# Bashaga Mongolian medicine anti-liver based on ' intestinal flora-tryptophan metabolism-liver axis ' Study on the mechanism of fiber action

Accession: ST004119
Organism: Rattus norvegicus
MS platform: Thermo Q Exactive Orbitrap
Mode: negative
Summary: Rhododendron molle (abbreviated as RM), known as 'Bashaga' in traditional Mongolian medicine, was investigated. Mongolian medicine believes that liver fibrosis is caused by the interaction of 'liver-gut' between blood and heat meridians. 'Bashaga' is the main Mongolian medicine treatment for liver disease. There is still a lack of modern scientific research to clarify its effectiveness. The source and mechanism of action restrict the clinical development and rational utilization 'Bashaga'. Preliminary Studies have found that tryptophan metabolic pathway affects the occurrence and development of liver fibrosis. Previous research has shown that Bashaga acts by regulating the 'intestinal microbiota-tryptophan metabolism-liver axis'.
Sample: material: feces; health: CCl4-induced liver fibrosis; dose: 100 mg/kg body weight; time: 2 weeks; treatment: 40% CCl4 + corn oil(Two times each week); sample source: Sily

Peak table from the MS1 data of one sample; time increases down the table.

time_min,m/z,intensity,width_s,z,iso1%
2.91,339.0680,1.2e5,8,-,-
2.91,211.0719,8.8e4,13,-,-
2.91,221.1026,8.4e4,13,-,-
2.91,266.1145,8.2e4,8,-,-
2.91,306.0651,7.8e4,15,-,-
2.91,337.0600,7.8e4,15,-,-
2.91,242.0126,7.7e4,17,-,-
2.91,256.0826,7.6e4,25,-,-
2.91,330.1670,7.1e4,13,-,-
2.91,125.0345,6.3e4,13,-,-
2.91,415.0814,6.3e4,11,-,-
2.91,295.1297,6.1e4,34,-,-
2.91,261.0978,6.0e4,17,-,-
2.91,159.0653,6.0e4,25,-,-
2.91,277.0856,4.7e4,13,-,-
2.91,377.0552,4.5e4,15,-,-
2.95,184.0607,5.3e5,11,-,-
2.95,202.0714,5.0e5,17,-,-
2.95,246.0984,4.5e5,11,-,-
2.95,241.0827,4.3e5,11,-,-
2.95,286.0025,1.8e5,11,-,-
2.95,173.0447,1.6e5,21,-,-
2.95,243.0508,1.5e5,11,-,-
2.95,242.0668,1.4e5,19,-,-
2.95,401.1021,1.4e5,11,-,-
2.95,287.0885,1.4e5,15,-,-
2.95,244.1189,1.3e5,11,-,-
2.95,255.0984,1.2e5,17,-,-
2.95,208.0470,1.2e5,8,-,-
2.95,224.0307,1.1e5,8,-,-
2.95,253.0750,1.0e5,15,-,-
2.95,219.0870,1.0e5,17,-,-
2.95,228.0509,9.0e4,19,-,-
2.95,358.1983,8.7e4,13,-,-
2.95,303.0181,8.7e4,17,-,-
2.95,232.1186,8.0e4,32,-,-
2.95,299.1248,8.0e4,17,-,-
2.95,329.1355,7.3e4,17,-,-
2.95,245.0664,7.1e4,15,-,-
2.95,199.0605,6.9e4,32,-,-
2.95,175.0602,6.6e4,23,-,-
2.95,316.0131,6.4e4,11,-,-
2.95,239.0666,6.4e4,8,-,-
2.95,229.0352,6.1e4,15,-,-
2.95,344.1825,6.0e4,13,-,-
2.95,174.0843,5.8e4,15,-,-
2.95,267.1350,5.6e4,15,-,-
2.95,284.0776,5.1e4,13,-,-
2.95,267.0986,3.7e4,13,-,-
2.98,215.0015,4.6e5,8,-,-
2.98,295.0857,3.3e5,13,-,-
2.98,258.0983,3.1e5,13,-,-
2.98,230.1031,3.1e5,11,-,-
2.98,284.0598,2.7e5,6,-,-
2.98,251.0595,2.5e5,17,-,-
2.98,270.0477,2.4e5,8,-,-
2.98,147.0652,2.3e5,17,-,-
2.98,164.0708,2.1e5,8,-,-
2.98,271.0937,2.0e5,8,-,-
2.98,171.0654,1.9e5,17,-,-
2.98,279.0544,1.9e5,34,-,-
2.98,170.0449,1.9e5,23,-,-
2.98,193.0168,1.9e5,21,-,-
2.98,161.0810,1.8e5,15,-,-
2.98,226.0717,1.7e5,15,-,-
2.98,218.0123,1.6e5,15,-,-
2.98,247.0281,1.6e5,11,-,-
2.98,258.1459,1.6e5,11,-,-
2.98,178.0502,1.4e5,11,-,-
2.98,429.0970,1.4e5,13,-,-
2.98,334.1412,1.3e5,8,-,-
2.98,231.0206,1.3e5,13,-,-
2.98,289.0500,1.2e5,13,-,-
2.98,255.9919,1.2e5,13,-,-
2.98,205.1076,1.2e5,13,-,-
2.98,223.0644,1.1e5,32,-,-
2.98,441.2127,9.6e4,34,-,-
2.98,293.1144,9.3e4,8,-,-
2.98,225.0876,9.1e4,32,-,-
2.98,270.0984,8.4e4,26,-,-
2.98,353.1361,8.3e4,13,-,-
2.98,375.0758,7.6e4,13,-,-
2.98,273.1456,7.3e4,13,-,-
2.98,301.9973,7.2e4,21,-,-
2.98,297.1092,6.9e4,15,-,-
2.98,421.0808,6.6e4,8,-,-
2.98,282.1096,6.6e4,13,-,-
2.98,288.1090,6.3e4,8,-,-
2.98,279.1350,6.1e4,13,-,-
2.98,153.0294,5.8e4,25,-,-
2.98,291.1086,5.6e4,15,-,-
2.98,201.0399,5.2e4,21,-,-
2.98,265.0830,5.0e4,13,-,-
2.98,269.0599,4.9e4,13,-,-
3.02,275.1138,6.1e5,15,1,14
3.02,305.1606,4.3e5,24,-,-
3.02,232.0282,4.2e5,13,-,-
3.02,318.0286,3.5e5,11,-,-
3.02,231.0387,2.6e5,11,-,-
3.02,162.0187,2.3e5,13,-,-
